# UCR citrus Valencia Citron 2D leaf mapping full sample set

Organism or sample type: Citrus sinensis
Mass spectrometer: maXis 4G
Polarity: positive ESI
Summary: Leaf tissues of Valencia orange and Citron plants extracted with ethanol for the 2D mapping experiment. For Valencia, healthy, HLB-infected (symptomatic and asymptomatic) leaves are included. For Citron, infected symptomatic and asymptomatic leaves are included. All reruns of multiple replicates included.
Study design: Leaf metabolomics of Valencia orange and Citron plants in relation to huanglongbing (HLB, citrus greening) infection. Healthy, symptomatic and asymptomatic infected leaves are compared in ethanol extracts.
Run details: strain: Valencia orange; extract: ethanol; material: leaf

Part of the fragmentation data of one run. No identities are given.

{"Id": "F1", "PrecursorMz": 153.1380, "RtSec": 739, "mass_to_charge": [100.950,105.951,107.958,108.944,110.072,121.966,122.971,123.963,130.966,133.961,144.980,146.979,153.137], "rel_int": [0.049,0.047,0.043,0.051,0.083,1.000,0.047,0.349,0.043,0.058,0.353,0.081,0.820]}

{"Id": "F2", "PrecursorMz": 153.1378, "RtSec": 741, "mass_to_charge": [94.065,121.964,123.961,124.968,131.961,133.956,144.980,145.978,146.980,153.137], "rel_int": [0.052,0.657,0.197,0.097,0.294,0.076,0.173,0.135,0.156,1.000]}

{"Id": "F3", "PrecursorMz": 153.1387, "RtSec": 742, "mass_to_charge": [121.965,123.964,124.960,126.043,131.962,133.963,137.110,144.983,145.983,146.980,153.139], "rel_int": [1.000,0.214,0.079,0.073,0.299,0.296,0.100,0.251,0.042,0.045,0.517]}

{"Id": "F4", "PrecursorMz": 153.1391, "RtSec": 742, "mass_to_charge": [100.947,121.964,123.961,131.961,132.130,133.958,134.945,135.092,144.981,146.978,153.139], "rel_int": [0.044,1.000,0.306,0.218,0.044,0.142,0.073,0.069,0.426,0.274,0.918]}

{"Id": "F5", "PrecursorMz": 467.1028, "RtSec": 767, "mass_to_charge": [170.028,185.133,288.925,296.056,307.070,323.839,333.872,344.019,350.819,357.769,361.024,382.915,386.921,388.893,391.091,405.221,408.933,418.882,428.848,433.073,446.851,464.447,464.731,465.219,465.246,467.099], "rel_int": [0.090,0.063,0.099,0.072,0.078,0.054,0.039,0.057,0.042,0.042,0.033,0.051,0.066,0.072,0.066,0.039,0.081,0.081,0.048,0.039,0.048,0.051,0.119,0.104,0.155,1.000]}

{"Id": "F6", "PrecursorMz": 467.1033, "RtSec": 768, "mass_to_charge": [87.978,143.087,204.056,215.999,270.211,302.897,303.157,306.827,328.180,337.201,340.163,360.048,388.910,397.812,403.791,409.005,421.805,427.790,428.828,446.868,448.100,464.238,465.230,467.100], "rel_int": [0.053,0.087,0.050,0.059,0.056,0.065,0.097,0.050,0.069,0.065,0.069,0.090,0.040,0.050,0.050,0.090,0.075,0.050,0.044,0.047,0.047,0.069,0.140,1.000]}

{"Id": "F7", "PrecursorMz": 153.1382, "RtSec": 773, "mass_to_charge": [95.028,108.956,121.964,122.957,122.973,123.962,131.961,133.961,144.982,146.984,153.139], "rel_int": [0.110,0.092,0.507,0.096,0.067,0.362,0.145,0.152,0.426,0.046,1.000]}

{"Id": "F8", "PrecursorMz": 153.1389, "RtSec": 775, "mass_to_charge": [95.060,121.967,122.975,123.964,131.961,133.902,133.959,144.982,145.988,146.983,153.138], "rel_int": [0.068,0.818,0.121,0.246,0.225,0.071,0.232,0.596,0.114,0.146,1.000]}

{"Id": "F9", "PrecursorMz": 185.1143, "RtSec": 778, "mass_to_charge": [114.956,121.951,122.964,132.964,143.928,144.050,156.980,161.968,162.992,163.968,163.990,173.980,185.115], "rel_int": [0.092,0.057,0.054,0.092,0.238,0.080,0.096,0.054,0.215,0.092,0.119,0.088,1.000]}

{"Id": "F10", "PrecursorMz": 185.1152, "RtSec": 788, "mass_to_charge": [82.948,114.957,122.967,135.969,159.964,161.971,162.991,163.989,167.956,170.978,172.994,175.092,177.067,185.119], "rel_int": [0.127,0.070,0.090,0.077,0.057,0.083,0.100,0.303,0.070,0.090,0.240,0.087,0.060,1.000]}

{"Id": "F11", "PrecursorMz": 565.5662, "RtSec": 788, "mass_to_charge": [271.099,281.299,282.280,283.284,300.306,309.327,310.315,311.320,327.337,405.845,565.572], "rel_int": [0.038,0.101,0.864,0.332,0.038,0.079,0.638,0.255,0.102,0.047,1.000]}

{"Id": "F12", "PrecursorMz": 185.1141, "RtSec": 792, "mass_to_charge": [114.957,121.976,122.957,148.968,161.966,163.971,165.983,168.036,168.925,171.997,172.993,179.977,180.016,181.982,185.115], "rel_int": [0.070,0.092,0.123,0.053,0.225,0.046,0.085,0.063,0.067,0.077,0.099,0.056,0.074,0.099,1.000]}

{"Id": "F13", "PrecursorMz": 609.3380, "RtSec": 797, "mass_to_charge": [160.921,173.062,188.093,237.977,239.077,241.137,259.015,275.087,291.882,298.153,302.931,310.303,317.022,323.108,327.105,335.877,337.131,347.685,351.894,428.411,509.432,566.042,569.980,606.199,606.664,607.604,609.340], "rel_int": [0.063,0.065,0.046,0.046,0.044,0.042,0.046,0.056,0.039,0.072,0.056,0.060,0.030,0.037,0.037,0.056,0.037,0.063,0.049,0.046,0.042,0.049,0.056,0.060,0.030,0.039,1.000]}

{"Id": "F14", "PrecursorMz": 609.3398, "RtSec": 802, "mass_to_charge": [119.091,133.087,173.989,247.094,263.168,265.128,291.279,344.099,349.173,366.939,373.204,377.113,403.202,408.898,418.783,419.221,435.009,468.899,469.946,539.807,546.760,549.721,559.860,566.086,566.460,605.468,605.536,606.258,606.409,606.838,607.404,607.610,609.340], "rel_int": [0.051,0.043,0.051,0.039,0.032,0.054,0.043,0.032,0.056,0.051,0.026,0.021,0.043,0.034,0.026,0.034,0.024,0.024,0.030,0.038,0.041,0.038,0.021,0.028,0.049,0.023,0.038,0.026,0.032,0.058,0.032,0.039,1.000]}

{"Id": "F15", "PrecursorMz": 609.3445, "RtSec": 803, "mass_to_charge": [123.044,157.086,215.119,251.110,320.911,324.170,327.109,350.312,380.903,386.917,388.933,390.757,408.871,419.757,436.052,440.738,440.927,471.210,495.258,504.319,539.410,566.686,593.771,607.259,607.377,609.338], "rel_int": [0.047,0.041,0.045,0.022,0.029,0.022,0.061,0.025,0.068,0.029,0.038,0.027,0.036,0.040,0.020,0.031,0.020,0.049,0.036,0.041,0.036,0.020,0.022,0.034,0.047,1.000]}

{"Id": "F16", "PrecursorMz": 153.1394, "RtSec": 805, "mass_to_charge": [110.065,135.090,153.138], "rel_int": [0.085,0.048,1.000]}

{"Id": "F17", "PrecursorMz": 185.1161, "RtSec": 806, "mass_to_charge": [116.950,132.961,144.981,161.973,162.992,163.976,164.977,165.986,168.916,172.985,173.990,185.114], "rel_int": [0.058,0.074,0.129,0.152,0.421,0.052,0.036,0.068,0.045,0.133,0.120,1.000]}

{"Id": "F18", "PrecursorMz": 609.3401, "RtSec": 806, "mass_to_charge": [133.090,152.966,179.133,184.889,216.005,231.058,237.104,251.106,253.093,283.109,293.869,299.127,302.889,307.872,366.922,374.201,381.005,381.905,445.208,519.653,521.317,521.838,548.795,583.006,601.718,601.800,606.340,607.322,607.400,609.341], "rel_int": [0.057,0.043,0.047,0.036,0.070,0.040,0.053,0.040,0.028,0.036,0.030,0.023,0.042,0.047,0.040,0.059,0.042,0.036,0.030,0.038,0.025,0.038,0.038,0.021,0.028,0.030,0.055,0.042,0.030,1.000]}

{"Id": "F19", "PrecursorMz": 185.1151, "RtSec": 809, "mass_to_charge": [103.952,117.979,141.107,143.961,148.961,162.991,163.987,185.114], "rel_int": [0.038,0.064,0.064,0.083,0.061,0.213,0.277,1.000]}

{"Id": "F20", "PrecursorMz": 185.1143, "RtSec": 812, "mass_to_charge": [141.979,148.958,150.973,163.005,163.989,171.989,185.115], "rel_int": [0.051,0.057,0.051,0.130,0.054,0.042,1.000]}

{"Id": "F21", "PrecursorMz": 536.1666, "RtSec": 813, "mass_to_charge": [105.004,147.053,149.045,167.060,225.040,225.063,234.979,239.086,259.207,265.017,266.998,268.999,281.054,283.043,298.984,299.059,300.063,301.062,324.980,344.969,346.968,366.929,415.041,416.037,417.034,490.769,495.812,503.109,504.112,505.099,519.140,520.173,521.147,533.036,534.608,536.169], "rel_int": [0.089,0.111,0.298,0.133,0.133,0.108,0.083,0.121,0.127,0.083,0.336,0.194,0.194,0.121,0.095,1.000,0.206,0.200,0.092,0.200,0.108,0.086,0.219,0.209,0.105,0.117,0.102,0.521,0.187,0.089,0.248,0.159,0.327,0.102,0.222,0.324]}

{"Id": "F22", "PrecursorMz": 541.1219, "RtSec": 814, "mass_to_charge": [168.051,181.078,223.067,225.067,226.048,241.093,267.005,281.052,284.036,284.065,285.028,299.064,300.062,301.059,302.063,303.056,329.955,345.167,359.029,361.028,364.930,371.098,416.033,417.024,504.818,505.107,506.107,507.111,521.131,522.133,523.151,538.163,539.160,539.237,539.296,541.121], "rel_int": [0.010,0.011,0.009,0.010,0.018,0.013,0.009,0.015,0.009,0.012,0.015,0.056,0.022,0.034,0.019,0.012,0.010,0.012,0.013,0.022,0.010,0.009,0.013,0.020,0.014,0.059,0.018,0.015,0.080,0.030,0.009,0.079,0.043,0.014,0.040,1.000]}

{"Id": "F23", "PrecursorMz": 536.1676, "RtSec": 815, "mass_to_charge": [149.041,167.052,168.054,195.101,223.063,239.092,248.994,265.027,266.977,266.999,281.051,283.037,299.062,300.062,301.058,302.061,325.992,326.976,335.185,344.972,345.984,346.984,355.091,359.029,360.040,415.038,416.041,490.770,503.109,504.121,505.104,519.138,520.148,521.147,522.147,527.310], "rel_int": [0.169,0.147,0.076,0.065,0.082,0.130,0.067,0.091,0.074,0.102,0.375,0.097,1.000,0.165,0.232,0.147,0.065,0.087,0.065,0.203,0.110,0.067,0.071,0.128,0.071,0.342,0.065,0.080,0.948,0.375,0.403,0.651,0.286,0.139,0.182,0.065]}

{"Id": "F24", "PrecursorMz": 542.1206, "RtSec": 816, "mass_to_charge": [92.061,149.042,173.013,226.067,226.868,227.048,242.109,253.142,260.257,301.056,301.187,305.970,316.299,323.157,324.071,346.970,361.045,378.188,400.355,404.868,428.192,437.018,470.725,475.341,507.119,534.530,539.074,539.170,539.276,540.229,540.547,542.125], "rel_int": [0.145,0.158,0.092,0.092,0.138,0.178,0.151,0.158,0.151,0.099,0.138,0.112,0.105,0.191,0.151,0.118,0.118,0.151,0.105,0.164,0.178,0.138,0.151,0.112,0.086,0.086,0.105,0.112,0.171,0.086,0.151,1.000]}

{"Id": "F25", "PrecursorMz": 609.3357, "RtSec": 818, "mass_to_charge": [80.944,161.943,164.079,207.993,215.037,291.307,307.144,316.888,364.930,408.273,409.220,412.327,461.144,468.916,473.299,480.851,482.050,494.985,552.293,568.673,569.262,585.737,589.779,592.356,605.415,607.292,607.338,607.405,607.531,607.590,609.338], "rel_int": [0.035,0.036,0.029,0.046,0.021,0.029,0.031,0.017,0.024,0.015,0.023,0.046,0.024,0.028,0.031,0.017,0.015,0.027,0.036,0.015,0.025,0.029,0.025,0.017,0.032,0.023,0.046,0.043,0.033,0.037,1.000]}

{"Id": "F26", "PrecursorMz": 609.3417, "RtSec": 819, "mass_to_charge": [230.004,328.979,329.156,353.116,355.176,360.971,364.920,367.171,373.201,383.237,387.923,401.780,407.199,411.927,468.965,477.723,494.786,554.363,566.727,571.818,574.324,595.607,599.205,603.219,606.584,606.668,607.021,607.490,607.550,607.589,607.661,609.342], "rel_int": [0.036,0.042,0.025,0.038,0.027,0.057,0.038,0.087,0.078,0.057,0.042,0.036,0.032,0.023,0.038,0.034,0.047,0.049,0.030,0.042,0.044,0.036,0.040,0.044,0.040,0.049,0.038,0.044,0.038,0.040,0.032,1.000]}

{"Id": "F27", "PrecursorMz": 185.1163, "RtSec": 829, "mass_to_charge": [115.964,130.954,132.956,148.963,158.956,161.968,162.995,163.988,172.987,173.975,185.119], "rel_int": [0.109,0.113,0.092,0.055,0.071,0.219,0.067,0.374,0.126,0.080,1.000]}

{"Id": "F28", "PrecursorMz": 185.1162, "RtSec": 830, "mass_to_charge": [119.973,122.961,132.967,138.970,140.996,141.976,144.983,161.970,162.943,162.996,163.993,177.965,178.143,185.116], "rel_int": [0.043,0.080,0.043,0.034,0.064,0.058,0.061,0.110,0.052,0.129,0.193,0.064,0.077,1.000]}

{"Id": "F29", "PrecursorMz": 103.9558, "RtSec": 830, "mass_to_charge": [103.006,104.108], "rel_int": [1.000,0.585]}

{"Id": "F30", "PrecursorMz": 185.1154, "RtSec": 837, "mass_to_charge": [114.954,121.960,127.974,143.954,145.977,148.960,148.979,161.973,162.993,163.988,171.993,172.990,173.022,173.993,185.114], "rel_int": [0.069,0.055,0.040,0.075,0.046,0.132,0.052,0.072,0.259,0.175,0.057,0.092,0.055,0.083,1.000]}

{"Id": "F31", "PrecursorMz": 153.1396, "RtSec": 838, "mass_to_charge": [152.088,152.120,153.139], "rel_int": [0.066,0.118,1.000]}

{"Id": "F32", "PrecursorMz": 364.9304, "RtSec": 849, "mass_to_charge": [152.961,158.968,172.077,237.996,327.885,340.835,363.162,363.194,363.222,364.930], "rel_int": [0.052,0.101,0.101,0.082,0.056,0.056,0.160,0.078,0.131,1.000]}

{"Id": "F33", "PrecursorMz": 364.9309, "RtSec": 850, "mass_to_charge": [158.968,189.961,216.006,237.983,238.179,255.995,263.001,269.087,289.093,294.988,323.927,360.141,363.158,364.928], "rel_int": [0.050,0.045,0.045,0.107,0.055,0.048,0.048,0.081,0.040,0.040,0.074,0.050,0.074,1.000]}

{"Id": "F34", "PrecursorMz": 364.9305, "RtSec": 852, "mass_to_charge": [90.980,116.056,152.965,226.950,233.949,236.998,237.978,238.941,249.109,292.128,293.136,297.906,299.097,363.164,364.929], "rel_int": [0.080,0.060,0.065,0.094,0.088,0.054,0.074,0.045,0.074,0.057,0.054,0.048,0.071,0.119,1.000]}

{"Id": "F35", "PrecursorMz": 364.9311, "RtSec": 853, "mass_to_charge": [149.121,194.085,220.110,221.146,237.980,249.146,297.990,299.891,305.906,306.899,320.010,321.935,324.046,325.926,363.203,364.929], "rel_int": [0.048,0.048,0.081,0.054,0.045,0.068,0.079,0.036,0.038,0.043,0.066,0.038,0.032,0.043,0.088,1.000]}

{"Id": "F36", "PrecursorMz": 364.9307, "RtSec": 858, "mass_to_charge": [109.073,165.055,179.066,234.900,235.962,237.077,267.081,295.897,303.908,322.987,339.884,347.363,363.161,363.204,364.929], "rel_int": [0.066,0.111,0.078,0.049,0.074,0.078,0.095,0.070,0.070,0.107,0.053,0.132,0.082,0.321,1.000]}

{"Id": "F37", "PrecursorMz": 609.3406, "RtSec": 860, "mass_to_charge": [75.040,174.935,184.973,225.112,237.117,239.097,251.002,267.121,281.049,285.005,295.142,299.064,301.962,302.287,310.320,310.894,355.073,363.876,371.094,380.255,421.994,424.770,428.917,470.771,527.680,561.961,565.206,568.680,577.126,591.329,596.281,604.287,606.600,607.315,607.381,609.346], "rel_int": [0.051,0.038,0.051,0.079,0.074,0.062,0.036,0.038,0.043,0.162,0.030,0.038,0.043,0.049,0.047,0.059,0.066,0.060,0.042,0.034,0.038,0.032,0.034,0.034,0.053,0.032,0.032,0.034,0.034,0.032,0.059,0.038,0.051,0.047,0.051,1.000]}

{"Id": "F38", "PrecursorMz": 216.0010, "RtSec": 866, "mass_to_charge": [87.976,90.976,148.935,162.989,173.988,193.005,195.020,203.004,208.009,216.000], "rel_int": [0.382,0.092,0.088,0.097,1.000,0.424,0.227,0.156,0.050,0.160]}

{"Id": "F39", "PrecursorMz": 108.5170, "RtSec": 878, "mass_to_charge": [80.943,82.942,82.996,86.004,86.946,87.004,89.991,96.000,98.014,98.947,100.941,106.017], "rel_int": [0.187,0.056,0.131,0.259,0.041,0.270,0.071,0.135,1.000,0.270,0.124,0.292]}

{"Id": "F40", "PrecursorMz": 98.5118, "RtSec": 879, "mass_to_charge": [77.001,77.998,78.996,86.121,87.003,89.937,90.946,90.986,91.985,95.015,96.009,97.009], "rel_int": [0.054,0.082,0.080,0.061,0.944,0.048,0.088,0.059,0.050,0.094,1.000,0.537]}
